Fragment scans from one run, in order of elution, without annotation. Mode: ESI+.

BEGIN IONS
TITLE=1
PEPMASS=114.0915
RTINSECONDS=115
96.960 11
114.091 100
END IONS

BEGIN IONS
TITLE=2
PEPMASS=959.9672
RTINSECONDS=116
82.941 30
211.023 27
305.241 33
406.978 26
451.485 49
460.075 23
612.971 22
741.965 25
766.445 30
881.149 19
905.025 28
950.974 27
957.995 25
959.963 100
END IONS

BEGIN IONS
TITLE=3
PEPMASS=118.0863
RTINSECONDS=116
99.946 29
118.087 100
END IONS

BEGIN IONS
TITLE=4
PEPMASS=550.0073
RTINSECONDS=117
249.023 51
274.953 42
336.986 34
337.095 39
443.985 33
448.988 35
450.278 39
471.000 39
512.240 33
527.000 100
527.495 33
528.008 44
531.490 46
538.714 34
END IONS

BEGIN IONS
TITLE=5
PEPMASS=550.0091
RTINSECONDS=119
192.008 59
245.940 72
295.074 78
301.960 83
310.025 59
336.902 72
431.942 61
432.930 75
519.011 82
526.041 99
526.990 100
527.482 71
527.982 80
531.999 68
END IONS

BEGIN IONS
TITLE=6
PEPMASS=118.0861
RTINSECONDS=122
118.087 100
118.190 21
END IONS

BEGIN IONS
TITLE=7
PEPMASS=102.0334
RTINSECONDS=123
79.016 37
88.021 100
97.031 29
END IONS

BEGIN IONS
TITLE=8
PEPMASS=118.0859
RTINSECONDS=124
113.010 26
118.086 100
END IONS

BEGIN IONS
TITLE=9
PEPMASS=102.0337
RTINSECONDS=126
79.004 32
79.019 53
84.972 32
88.023 73
97.033 100
END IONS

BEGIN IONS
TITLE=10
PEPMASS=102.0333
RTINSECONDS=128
79.015 54
84.957 17
88.023 100
91.024 24
93.008 29
97.025 39
100.038 22
END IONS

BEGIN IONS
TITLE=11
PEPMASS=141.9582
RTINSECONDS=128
82.024 100
83.030 41
91.028 44
97.933 35
97.994 48
111.040 45
119.024 51
END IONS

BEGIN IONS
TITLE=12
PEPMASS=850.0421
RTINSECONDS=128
268.918 33
297.925 26
325.965 28
336.843 31
359.946 28
521.096 27
550.987 26
675.965 27
677.967 29
745.847 26
757.188 26
807.996 100
809.007 37
850.042 46
END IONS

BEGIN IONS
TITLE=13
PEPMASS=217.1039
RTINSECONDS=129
85.098 39
111.046 48
141.098 42
170.071 39
176.929 18
177.005 22
182.128 25
194.995 39
200.178 35
217.104 100
END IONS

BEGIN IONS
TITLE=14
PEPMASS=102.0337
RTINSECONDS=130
79.017 75
80.020 31
88.022 100
97.028 39
100.032 38
END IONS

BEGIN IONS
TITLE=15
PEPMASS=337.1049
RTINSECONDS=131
80.947 14
132.984 14
158.990 11
191.108 15
221.856 16
236.969 15
250.994 13
274.067 11
279.069 21
309.031 14
314.916 12
315.100 14
319.270 13
337.104 100
END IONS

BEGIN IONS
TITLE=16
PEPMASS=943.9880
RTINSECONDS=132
276.089 11
340.968 16
349.415 10
433.931 13
434.420 10
515.146 14
524.883 12
626.268 15
704.909 11
846.954 11
900.945 11
940.959 12
941.490 12
943.986 100
END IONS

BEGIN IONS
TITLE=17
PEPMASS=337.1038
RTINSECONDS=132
111.116 18
157.942 35
163.837 28
166.071 4
168.024 16
171.138 28
227.760 40
268.293 38
281.146 30
294.913 34
307.168 31
317.121 35
337.102 100
END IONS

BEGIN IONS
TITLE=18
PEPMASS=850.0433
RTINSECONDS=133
104.093 33
236.960 64
321.063 35
339.938 35
349.070 49
451.963 69
506.108 46
628.005 52
635.370 38
687.056 35
726.709 35
808.003 100
808.985 38
812.449 36
END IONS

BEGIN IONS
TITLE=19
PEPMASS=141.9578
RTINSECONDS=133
83.082 14
106.962 51
109.032 71
113.967 73
117.964 77
118.022 87
119.033 100
122.023 19
126.088 60
128.955 83
131.032 70
133.064 86
END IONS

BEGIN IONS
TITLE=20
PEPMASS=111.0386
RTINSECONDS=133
79.018 74
87.004 100
88.023 64
96.008 62
97.027 86
99.015 76
END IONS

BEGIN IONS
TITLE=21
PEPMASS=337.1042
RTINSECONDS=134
98.077 19
99.044 32
187.101 46
219.891 57
277.094 46
277.156 26
312.090 46
337.100 100
END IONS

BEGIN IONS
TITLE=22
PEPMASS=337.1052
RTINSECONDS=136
75.071 22
123.121 38
168.029 34
171.984 25
232.083 30
262.950 33
273.107 25
277.024 22
277.107 26
291.988 37
297.047 28
321.084 32
335.331 30
337.107 100
END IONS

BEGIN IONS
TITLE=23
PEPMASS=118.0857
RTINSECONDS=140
99.948 31
118.086 100
END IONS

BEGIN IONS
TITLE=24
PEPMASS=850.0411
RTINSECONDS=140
175.991 22
276.968 22
289.933 22
297.932 19
299.919 26
339.948 25
431.950 21
525.913 24
569.650 20
661.970 22
703.515 27
807.075 30
808.000 100
850.052 26
END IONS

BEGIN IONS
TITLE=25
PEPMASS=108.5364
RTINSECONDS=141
77.002 14
87.003 17
88.506 14
89.508 10
96.015 15
97.514 30
97.582 6
97.607 4
98.146 4
98.511 100
102.639 9
END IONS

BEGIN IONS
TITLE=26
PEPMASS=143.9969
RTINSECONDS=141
84.958 100
108.910 28
112.035 37
125.986 90
143.994 44
END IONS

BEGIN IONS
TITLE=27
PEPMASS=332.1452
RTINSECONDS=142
105.034 36
149.060 100
150.060 29
151.095 28
184.902 32
184.997 38
238.907 41
271.831 50
287.980 25
288.996 33
295.200 27
312.378 30
315.119 37
321.076 46
END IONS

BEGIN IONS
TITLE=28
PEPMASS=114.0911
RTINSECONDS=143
103.008 35
114.092 100
END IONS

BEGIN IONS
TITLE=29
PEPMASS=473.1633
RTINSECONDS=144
102.094 23
207.017 22
216.871 22
221.995 27
286.945 21
311.303 30
319.014 32
330.905 22
331.969 22
372.884 23
373.076 22
383.154 22
393.208 100
394.229 25
END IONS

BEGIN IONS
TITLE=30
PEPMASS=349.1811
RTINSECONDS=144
167.038 10
253.020 10
283.059 12
289.182 13
291.031 15
292.097 15
292.933 11
303.770 18
309.017 14
309.199 7
331.053 11
332.037 15
333.299 9
349.178 100
END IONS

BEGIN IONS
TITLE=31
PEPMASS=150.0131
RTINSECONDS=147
110.072 30
131.931 45
132.003 43
150.014 100
END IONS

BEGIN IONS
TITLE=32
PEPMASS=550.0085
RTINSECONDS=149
113.965 41
237.937 53
248.919 53
275.900 39
338.919 54
437.229 46
470.987 51
501.209 59
523.950 43
526.991 100
527.487 43
528.487 43
531.494 47
536.994 41
END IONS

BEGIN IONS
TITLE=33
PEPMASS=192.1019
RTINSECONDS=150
126.926 14
139.004 13
139.981 9
146.023 7
149.085 8
149.970 11
150.955 7
154.975 9
155.972 10
157.982 3
165.020 4
167.974 11
175.080 18
192.102 100
END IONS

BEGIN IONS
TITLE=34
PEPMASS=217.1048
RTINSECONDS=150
97.988 45
129.979 26
145.100 40
159.010 36
167.036 27
173.039 39
177.906 29
177.991 17
183.092 33
184.046 44
189.044 29
199.147 53
212.954 25
217.107 100
END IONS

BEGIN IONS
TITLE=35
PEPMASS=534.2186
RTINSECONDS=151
211.061 19
233.067 20
263.088 16
277.087 17
295.200 17
365.713 19
366.885 23
401.068 19
437.235 100
438.234 39
453.210 19
490.566 18
491.932 18
508.992 18
END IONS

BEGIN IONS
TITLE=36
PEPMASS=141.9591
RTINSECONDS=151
83.021 67
106.950 100
123.033 77
126.897 42
128.959 66
END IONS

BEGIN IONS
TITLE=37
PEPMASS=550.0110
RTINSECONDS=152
117.961 38
134.983 40
213.869 48
228.914 38
249.921 41
262.077 42
403.947 41
429.915 41
501.712 48
509.983 39
526.438 38
526.987 100
527.994 46
540.501 39
END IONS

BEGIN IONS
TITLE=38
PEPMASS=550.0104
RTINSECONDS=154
113.959 57
116.966 65
187.003 65
319.928 67
348.988 63
377.926 61
454.952 61
501.694 68
504.945 72
511.934 61
526.996 98
527.483 75
527.999 100
531.518 84
END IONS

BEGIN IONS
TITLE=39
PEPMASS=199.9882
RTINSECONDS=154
96.960 51
113.986 40
123.117 49
128.952 78
129.961 46
135.948 38
143.974 60
146.961 70
146.986 41
158.963 97
168.063 45
169.018 41
176.972 100
177.977 41
END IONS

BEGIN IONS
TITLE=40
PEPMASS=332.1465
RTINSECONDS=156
149.058 100
150.068 32
163.070 52
171.065 70
187.936 42
229.121 36
237.061 28
290.028 40
297.212 28
303.157 46
308.019 28
308.912 54
310.210 33
311.100 36
END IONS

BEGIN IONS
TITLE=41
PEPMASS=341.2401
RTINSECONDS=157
163.077 10
165.094 18
182.115 100
183.122 21
184.121 13
184.173 12
200.995 11
203.939 5
242.203 9
248.058 18
260.888 20
319.913 14
324.023 8
339.282 15
END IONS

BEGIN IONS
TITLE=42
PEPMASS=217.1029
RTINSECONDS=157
88.973 29
95.084 17
113.988 32
125.101 13
125.981 28
131.015 37
133.098 18
147.041 34
157.099 33
176.971 30
176.997 19
182.128 36
212.951 27
217.102 100
END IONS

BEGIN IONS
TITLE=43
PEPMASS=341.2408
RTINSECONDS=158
87.100 14
155.146 13
163.072 9
181.086 9
182.116 100
183.121 64
216.096 8
258.920 9
265.030 11
276.984 12
299.299 14
301.135 10
324.033 9
326.069 9
END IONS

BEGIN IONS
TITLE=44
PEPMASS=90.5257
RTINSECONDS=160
88.023 100
90.526 34
END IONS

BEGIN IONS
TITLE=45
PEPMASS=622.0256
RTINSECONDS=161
105.981 20
167.072 29
337.201 21
360.324 21
364.957 22
503.298 18
525.287 31
527.309 25
536.909 26
540.003 21
566.978 24
600.148 20
606.144 29
622.032 100
END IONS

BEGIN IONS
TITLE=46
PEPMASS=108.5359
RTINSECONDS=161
86.009 100
86.979 88
87.002 71
106.024 63
END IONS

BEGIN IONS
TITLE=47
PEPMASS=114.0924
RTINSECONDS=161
114.024 19
114.054 31
114.090 100
114.130 30
END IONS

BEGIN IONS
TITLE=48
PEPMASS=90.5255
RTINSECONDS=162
75.568 55
79.016 100
80.472 91
88.024 81
END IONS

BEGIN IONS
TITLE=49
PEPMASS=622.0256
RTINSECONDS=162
151.946 25
267.050 33
274.927 26
277.100 28
323.111 28
377.455 25
392.168 24
497.171 35
525.288 100
526.287 62
602.527 30
605.253 32
620.163 29
622.032 70
END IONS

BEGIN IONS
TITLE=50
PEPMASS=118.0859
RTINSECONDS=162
94.772 8
118.086 100
END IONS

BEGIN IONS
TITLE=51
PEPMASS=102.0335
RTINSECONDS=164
79.017 51
81.914 18
82.017 21
88.021 100
91.030 16
99.929 7
END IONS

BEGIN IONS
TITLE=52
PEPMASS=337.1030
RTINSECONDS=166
153.878 23
174.056 19
189.039 31
191.059 18
205.008 21
221.134 17
241.122 18
279.990 25
296.151 27
303.185 18
319.942 8
333.136 27
337.105 100
END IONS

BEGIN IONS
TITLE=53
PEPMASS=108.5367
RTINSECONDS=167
96.009 100
98.860 30
107.011 53
END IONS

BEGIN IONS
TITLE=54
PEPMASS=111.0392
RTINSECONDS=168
79.020 71
82.975 79
87.002 78
88.021 100
89.072 91
99.012 97
99.082 13
106.041 71
END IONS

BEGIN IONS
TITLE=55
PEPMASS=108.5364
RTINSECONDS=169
89.506 35
90.964 2
97.519 29
98.513 100
100.949 5
END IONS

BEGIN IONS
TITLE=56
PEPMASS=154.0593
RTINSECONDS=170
96.995 54
127.034 75
131.972 100
140.007 30
END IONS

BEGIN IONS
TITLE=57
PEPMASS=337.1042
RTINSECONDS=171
126.987 25
239.141 21
252.047 30
256.972 33
256.995 11
271.035 17
275.986 13
277.067 6
277.130 27
293.090 10
303.233 30
313.197 27
319.214 29
337.101 100
END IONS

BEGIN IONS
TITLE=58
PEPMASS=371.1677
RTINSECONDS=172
166.094 12
181.083 12
197.078 100
198.092 11
205.037 9
212.261 2
215.098 11
217.073 7
260.952 6
295.006 7
313.169 7
321.060 4
353.354 6
END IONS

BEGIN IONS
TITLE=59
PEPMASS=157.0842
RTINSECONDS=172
109.026 25
133.049 41
134.040 22
139.074 41
157.086 100
END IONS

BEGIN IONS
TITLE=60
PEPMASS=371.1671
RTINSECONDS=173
158.069 9
194.113 7
197.078 100
197.114 16
198.084 22
198.108 9
215.086 7
256.008 7
273.140 8
296.147 9
325.901 7
350.170 11
355.266 9
369.242 7
END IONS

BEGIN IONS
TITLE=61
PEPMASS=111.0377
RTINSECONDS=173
83.048 44
87.003 100
91.977 48
97.027 47
99.012 60
102.032 35
END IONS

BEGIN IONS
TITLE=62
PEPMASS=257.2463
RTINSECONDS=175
143.953 46
197.079 100
198.085 32
199.083 23
199.959 7
212.995 11
233.053 17
235.024 24
257.247 86
END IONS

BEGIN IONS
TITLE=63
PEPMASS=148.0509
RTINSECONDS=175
91.053 34
105.034 43
106.022 42
120.104 23
130.006 100
END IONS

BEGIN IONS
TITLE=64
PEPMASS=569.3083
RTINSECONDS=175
140.994 90
177.111 91
183.114 73
230.013 83
275.033 96
283.156 83
303.060 89
339.051 87
393.299 80
413.088 77
466.773 71
484.579 96
552.118 100
557.488 84
END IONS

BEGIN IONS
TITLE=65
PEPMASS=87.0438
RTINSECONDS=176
87.044 100
END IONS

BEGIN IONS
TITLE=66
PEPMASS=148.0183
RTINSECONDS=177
105.034 44
111.021 43
115.011 39
129.018 34
130.008 100
131.008 38
137.154 31
145.988 29
148.017 48
END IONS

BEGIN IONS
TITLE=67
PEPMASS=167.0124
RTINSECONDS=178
87.048 50
90.903 43
102.978 16
105.040 47
107.073 14
111.021 60
125.985 100
131.069 50
145.045 53
151.095 41
162.004 33
167.008 50
END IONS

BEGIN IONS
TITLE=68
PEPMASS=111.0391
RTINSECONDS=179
78.003 43
87.002 58
88.023 35
90.009 49
96.009 15
97.033 23
99.011 100
111.039 47
END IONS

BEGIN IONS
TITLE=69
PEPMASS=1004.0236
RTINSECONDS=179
125.030 23
153.046 22
213.105 23
217.082 27
261.129 23
447.957 28
491.038 28
519.994 21
652.074 21
736.976 29
761.791 21
849.866 24
907.042 28
943.991 100
END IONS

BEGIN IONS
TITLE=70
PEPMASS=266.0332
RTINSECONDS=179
106.039 70
115.073 56
123.039 60
160.989 100
162.141 61
167.010 74
178.994 76
183.049 81
197.009 96
215.018 83
225.023 56
226.990 57
230.912 73
238.040 81
END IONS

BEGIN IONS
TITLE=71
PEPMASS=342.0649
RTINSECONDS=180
89.070 34
105.032 63
160.990 74
179.004 40
183.976 39
197.009 55
217.988 31
249.061 32
256.058 32
299.017 28
301.050 30
317.010 46
319.049 100
320.052 33
END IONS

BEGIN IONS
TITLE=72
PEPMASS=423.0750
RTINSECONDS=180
120.100 44
160.987 38
197.011 71
215.018 46
298.165 40
308.958 39
311.928 38
317.004 48
319.050 100
320.052 44
321.057 52
344.033 45
404.687 41
407.054 38
END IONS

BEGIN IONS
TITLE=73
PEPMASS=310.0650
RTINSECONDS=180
83.084 33
167.007 59
179.154 31
181.058 59
183.023 42
200.851 37
201.033 34
225.046 50
287.049 100
288.050 34
289.057 31
305.062 90
306.068 53
310.069 32
END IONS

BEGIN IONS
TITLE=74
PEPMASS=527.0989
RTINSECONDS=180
160.991 15
179.001 20
180.007 15
197.009 32
215.020 23
215.062 16
300.697 15
319.047 100
361.340 13
423.071 26
424.072 14
471.255 14
482.345 13
486.138 14
END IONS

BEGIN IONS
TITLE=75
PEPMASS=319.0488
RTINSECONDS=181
157.021 47
160.992 40
178.997 46
196.976 44
197.014 100
207.109 43
214.067 42
239.045 65
245.058 54
263.050 49
279.079 37
283.029 39
309.087 43
319.049 100
END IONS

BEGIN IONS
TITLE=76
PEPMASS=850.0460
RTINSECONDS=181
181.155 19
329.979 17
372.996 16
505.133 15
592.018 16
617.112 15
632.996 17
690.379 18
707.698 17
734.123 15
757.008 18
808.000 100
808.087 18
850.042 20
END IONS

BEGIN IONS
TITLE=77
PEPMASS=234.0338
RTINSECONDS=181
99.984 34
182.971 27
193.007 100
194.942 29
194.970 27
201.038 52
210.955 30
211.016 46
212.957 25
216.932 28
217.102 25
229.029 96
229.067 28
230.025 34
END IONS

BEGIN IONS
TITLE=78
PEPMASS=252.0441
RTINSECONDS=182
85.100 30
101.094 22
105.040 21
125.101 27
194.107 23
197.012 23
206.040 26
211.018 32
226.042 31
229.027 100
230.034 21
234.038 29
235.149 25
252.047 85
END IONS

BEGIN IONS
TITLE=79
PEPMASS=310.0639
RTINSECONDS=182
101.057 21
121.019 24
141.166 29
142.122 24
161.053 30
163.031 24
165.018 32
183.029 32
225.050 24
281.034 38
284.045 22
289.062 31
305.060 100
306.064 42
END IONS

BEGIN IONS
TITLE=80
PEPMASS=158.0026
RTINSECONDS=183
77.067 15
78.995 18
97.007 15
97.973 13
106.992 100
107.019 14
111.899 14
116.975 22
124.036 15
125.002 75
138.054 15
140.954 15
153.004 21
158.002 99
END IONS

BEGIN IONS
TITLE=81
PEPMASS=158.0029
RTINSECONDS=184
106.993 100
112.984 3
116.975 15
125.004 45
131.010 11
134.029 8
139.109 8
139.963 19
141.985 9
143.017 12
148.017 9
152.999 10
158.002 63
END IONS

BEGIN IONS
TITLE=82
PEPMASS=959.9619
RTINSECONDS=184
156.195 43
466.476 28
508.498 34
552.790 30
733.849 29
783.629 26
797.643 27
826.951 26
842.510 34
854.910 25
940.986 26
941.056 42
958.004 25
959.967 100
END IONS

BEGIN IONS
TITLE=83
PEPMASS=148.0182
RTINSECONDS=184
78.997 20
106.993 20
107.046 5
124.996 19
126.036 4
126.967 16
130.005 100
134.944 15
148.019 56
END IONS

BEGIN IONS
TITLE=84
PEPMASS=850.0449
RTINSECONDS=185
129.979 18
227.928 20
285.049 17
307.980 19
339.945 18
342.846 19
645.294 17
655.953 17
772.318 19
779.017 19
807.995 100
847.341 21
847.393 18
850.053 49
END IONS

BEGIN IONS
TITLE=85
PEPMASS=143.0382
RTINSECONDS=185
83.925 74
84.959 72
97.990 72
102.010 83
105.032 66
119.945 37
120.026 76
121.025 64
125.986 100
143.041 74
END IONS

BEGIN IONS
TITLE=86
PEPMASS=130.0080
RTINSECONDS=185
95.517 22
98.509 100
99.510 57
101.182 37
117.526 50
120.024 31
130.010 75
END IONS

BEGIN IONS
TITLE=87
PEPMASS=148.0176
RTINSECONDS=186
86.022 30
97.009 24
99.003 35
105.032 30
123.013 16
128.966 30
130.009 100
131.008 23
148.016 85
END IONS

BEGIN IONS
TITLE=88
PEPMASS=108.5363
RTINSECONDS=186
78.000 43
87.001 100
96.009 40
100.133 24
END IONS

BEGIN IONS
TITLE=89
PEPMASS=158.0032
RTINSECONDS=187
95.972 15
97.007 19
100.074 16
105.028 18
106.992 60
108.849 14
116.979 38
117.983 18
125.003 46
139.079 19
139.112 15
147.058 22
148.019 19
158.004 100
END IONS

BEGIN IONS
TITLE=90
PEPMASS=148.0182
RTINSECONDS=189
106.990 14
113.012 16
113.958 12
116.975 5
121.058 17
124.999 20
126.996 18
128.966 12
129.954 15
130.008 91
130.167 6
148.020 100
END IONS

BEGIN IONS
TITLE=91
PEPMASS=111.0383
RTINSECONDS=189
79.016 51
96.013 41
99.012 100
108.013 43
111.040 12
END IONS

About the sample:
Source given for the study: Homo sapiens
Mass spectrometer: maXis
Study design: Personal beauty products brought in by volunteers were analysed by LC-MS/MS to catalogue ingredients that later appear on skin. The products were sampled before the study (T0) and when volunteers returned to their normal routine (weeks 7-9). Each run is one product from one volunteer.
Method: UPLC-Q-TOF maXis positive mode
Material: personal beauty product
Project: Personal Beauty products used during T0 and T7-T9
